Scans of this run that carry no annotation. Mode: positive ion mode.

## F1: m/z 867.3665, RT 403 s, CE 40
782.5522;27
621.3807;28
529.1917;25
453.1671;42
334.1766;26
300.9604;50
265.1241;24
225.9812;26
217.9268;82
217.9005;100
140.8843;24

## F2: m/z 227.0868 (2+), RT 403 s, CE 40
213.6772;4
199.0754;11
199.0400;6
184.0521;5
181.0647;6
171.0805;11
169.0516;10
160.0465;9
158.9642;17
153.0699;5
143.0856;9
135.0805;28
128.0623;11
110.9757;4
107.0859;18
98.9757;7
90.9771;100
56.9655;8

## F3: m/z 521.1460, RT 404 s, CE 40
521.1459;100
377.1723;12
300.9552;2
261.0409;2
214.2634;2
214.2369;5
210.9892;5
192.9787;30
184.9737;2
166.9629;11
164.9839;2
146.9728;4
143.0018;4
124.9911;3
124.9522;3
98.9759;4
57.9065;2
57.9027;3

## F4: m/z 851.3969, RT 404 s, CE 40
437.1945;100
300.9698;41
300.9151;12
268.1464;9
220.1508;23
220.1296;15

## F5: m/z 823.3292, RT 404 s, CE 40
709.5880;11
709.4631;7
443.7854;7
437.1933;100
409.1213;11
300.9907;12
300.9489;36
96.8750;6
72.9369;5
72.8878;6

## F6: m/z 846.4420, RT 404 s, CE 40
627.6159;32
532.5816;32
471.9804;35
415.2120;36
410.4130;33
300.9860;100
300.9281;52
119.0854;65

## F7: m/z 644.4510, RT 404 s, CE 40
564.2189;3
321.0213;3
300.9814;8
283.0844;3
231.2512;4
230.2480;100
230.2216;3
213.9252;48
213.9043;5
212.2380;6
179.0016;3
108.8972;3
87.1067;3
62.0607;3
57.0708;8

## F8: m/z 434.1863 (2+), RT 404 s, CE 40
367.6500;15
367.1481;40
300.6133;27
300.1117;100
233.5773;6
233.0751;34
203.0225;7
185.0123;10
166.0387;35
144.0255;20
143.0016;10
135.0804;11
124.9910;9
122.0125;7
120.0890;9
119.0856;87
107.0857;6
98.9758;12

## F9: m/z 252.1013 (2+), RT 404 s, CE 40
368.4314;14
300.9709;39
236.0884;40
227.0829;41
216.8166;84
216.7899;38
184.8889;18
169.0521;28
160.0459;19
136.0839;19
135.0803;100
119.0852;21
107.0856;53
98.9761;15
84.9603;14
81.0700;14
62.3744;21
56.9654;21

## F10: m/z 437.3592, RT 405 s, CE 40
303.1217;100
217.9215;82

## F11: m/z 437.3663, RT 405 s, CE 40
303.1203;100
300.9828;71

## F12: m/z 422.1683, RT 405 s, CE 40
407.2343;26
355.1848;100
354.1739;29
341.2066;31
312.8428;21
300.9866;42
300.9456;88
119.0856;28
90.9771;37
82.9453;19
59.9172;22

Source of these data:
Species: Triticum aestivum
MS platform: Thermo Q Exactive HF-X Orbitrap
Sample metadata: method: positive polarity, C18; strain: Zhoumai 22; extract: 80% methanol; material: grain; sample source: wheat grains; chromatography: Reversed phase; Thermo Hypersil GOLD C18 (100 x 2.1mm, 1.9um)
Title: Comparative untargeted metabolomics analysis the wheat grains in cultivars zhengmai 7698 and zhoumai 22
